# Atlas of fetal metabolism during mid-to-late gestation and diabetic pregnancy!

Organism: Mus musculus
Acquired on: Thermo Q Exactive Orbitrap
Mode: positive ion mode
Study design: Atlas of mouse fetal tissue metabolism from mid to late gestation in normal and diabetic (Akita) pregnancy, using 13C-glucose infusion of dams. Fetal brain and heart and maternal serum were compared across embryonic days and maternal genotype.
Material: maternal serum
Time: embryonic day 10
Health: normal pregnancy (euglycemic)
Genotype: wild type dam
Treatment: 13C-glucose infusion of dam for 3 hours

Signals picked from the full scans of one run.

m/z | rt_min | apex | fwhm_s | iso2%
798.592 | 17.04 | 3.6e5 | 19 | -
742.654 | 17.04 | 3.2e5 | 22 | -
176.865 | 17.04 | 3.1e5 | 31 | -
569.711 | 17.04 | 2.9e5 | 16 | 42
700.666 | 17.04 | 2.8e5 | 16 | 67
649.689 | 17.04 | 2.8e5 | 16 | -
442.782 | 17.04 | 2.7e5 | 22 | -
698.635 | 17.04 | 2.7e5 | 19 | -
650.689 | 17.04 | 2.7e5 | 16 | 59
842.609 | 17.04 | 2.5e5 | 19 | -
619.689 | 17.04 | 2.5e5 | 16 | -
962.547 | 17.04 | 2.4e5 | 19 | -
618.689 | 17.04 | 2.3e5 | 16 | -
800.590 | 17.04 | 2.3e5 | 16 | -
568.711 | 17.04 | 2.3e5 | 16 | -
600.710 | 17.04 | 2.3e5 | 16 | 75
898.548 | 17.04 | 2.2e5 | 19 | -
580.697 | 17.04 | 2.2e5 | 22 | -
924.592 | 17.04 | 2.2e5 | 16 | -
592.724 | 17.04 | 2.2e5 | 15 | -
599.711 | 17.04 | 2.1e5 | 16 | -
620.687 | 17.04 | 2.1e5 | 12 | -
711.657 | 17.04 | 2.0e5 | 15 | -
699.667 | 17.04 | 2.0e5 | 19 | -
668.667 | 17.04 | 1.9e5 | 16 | -
750.644 | 17.04 | 1.8e5 | 16 | -
669.667 | 17.04 | 1.7e5 | 16 | 47
518.733 | 17.04 | 1.7e5 | 12 | -
549.734 | 17.04 | 1.5e5 | 19 | -
900.543 | 17.04 | 1.5e5 | 12 | -
519.733 | 17.04 | 1.5e5 | 13 | -
719.644 | 17.04 | 1.5e5 | 16 | -
749.644 | 17.04 | 1.5e5 | 16 | -
769.623 | 17.04 | 1.4e5 | 13 | -
550.733 | 17.04 | 1.4e5 | 16 | -
454.696 | 17.04 | 1.3e5 | 22 | -
810.613 | 17.04 | 1.1e5 | 22 | -
180.877 | 17.04 | 1.1e5 | 22 | -
630.679 | 17.04 | 1.0e5 | 15 | -
538.678 | 17.04 | 9.5e4 | 15 | -
681.689 | 17.04 | 9.4e4 | 13 | -
276.883 | 17.04 | 9.0e4 | 19 | -
402.765 | 17.04 | 8.8e4 | 15 | -
781.644 | 17.04 | 8.4e4 | 16 | -
869.578 | 17.04 | 7.3e4 | 13 | -
614.654 | 17.10 | 3.7e5 | 19 | -
480.738 | 17.10 | 3.4e5 | 22 | -
542.740 | 17.10 | 3.1e5 | 22 | -
94.940 | 17.10 | 3.1e5 | 22 | -
452.698 | 17.10 | 2.8e5 | 19 | -
938.568 | 17.10 | 2.8e5 | 19 | -
680.652 | 17.10 | 2.7e5 | 19 | -
658.675 | 17.10 | 2.4e5 | 16 | -
714.610 | 17.10 | 2.4e5 | 19 | -
707.654 | 17.10 | 2.3e5 | 16 | -
940.566 | 17.10 | 2.3e5 | 16 | -
342.826 | 17.10 | 2.1e5 | 25 | -
236.837 | 17.10 | 2.1e5 | 25 | -
607.698 | 17.10 | 2.1e5 | 16 | -
708.653 | 17.10 | 2.0e5 | 16 | 86
70.966 | 17.10 | 2.0e5 | 19 | -
814.566 | 17.10 | 2.0e5 | 19 | -
976.523 | 17.10 | 2.0e5 | 19 | -
608.698 | 17.10 | 2.0e5 | 16 | -
616.652 | 17.10 | 1.8e5 | 19 | -
657.676 | 17.10 | 1.8e5 | 16 | -
780.607 | 17.10 | 1.8e5 | 22 | -
978.521 | 17.10 | 1.8e5 | 19 | -
557.721 | 17.10 | 1.7e5 | 16 | -
816.564 | 17.10 | 1.7e5 | 16 | -
758.632 | 17.10 | 1.7e5 | 16 | -
178.899 | 17.10 | 1.7e5 | 19 | -
914.523 | 17.10 | 1.6e5 | 16 | -
716.608 | 17.10 | 1.5e5 | 19 | -
880.564 | 17.10 | 1.4e5 | 19 | -
558.720 | 17.10 | 1.4e5 | 16 | -
178.864 | 17.10 | 1.4e5 | 19 | -
727.632 | 17.10 | 1.4e5 | 13 | -
98.926 | 17.10 | 1.3e5 | 35 | -
819.600 | 17.10 | 1.3e5 | 13 | -
588.688 | 17.10 | 1.2e5 | 16 | -
916.521 | 17.10 | 1.2e5 | 19 | -
942.567 | 17.10 | 1.2e5 | 13 | -
527.720 | 17.10 | 1.2e5 | 19 | -
850.601 | 17.10 | 1.0e5 | 13 | -
595.676 | 17.10 | 1.0e5 | 13 | -
652.610 | 17.10 | 1.0e5 | 16 | -
726.632 | 17.10 | 9.6e4 | 16 | -
646.653 | 17.10 | 9.6e4 | 13 | -
71.188 | 17.10 | 8.5e4 | 16 | -
789.632 | 17.10 | 8.5e4 | 16 | -
631.710 | 17.10 | 6.2e4 | 13 | -
176.884 | 17.15 | 3.2e5 | 25 | -
318.782 | 17.15 | 2.9e5 | 25 | -
176.891 | 17.15 | 2.2e5 | 16 | -
627.676 | 17.15 | 2.1e5 | 16 | -
626.677 | 17.15 | 1.9e5 | 16 | -
516.697 | 17.15 | 1.9e5 | 22 | -
178.809 | 17.15 | 1.6e5 | 22 | -
178.846 | 17.15 | 1.4e5 | 29 | -
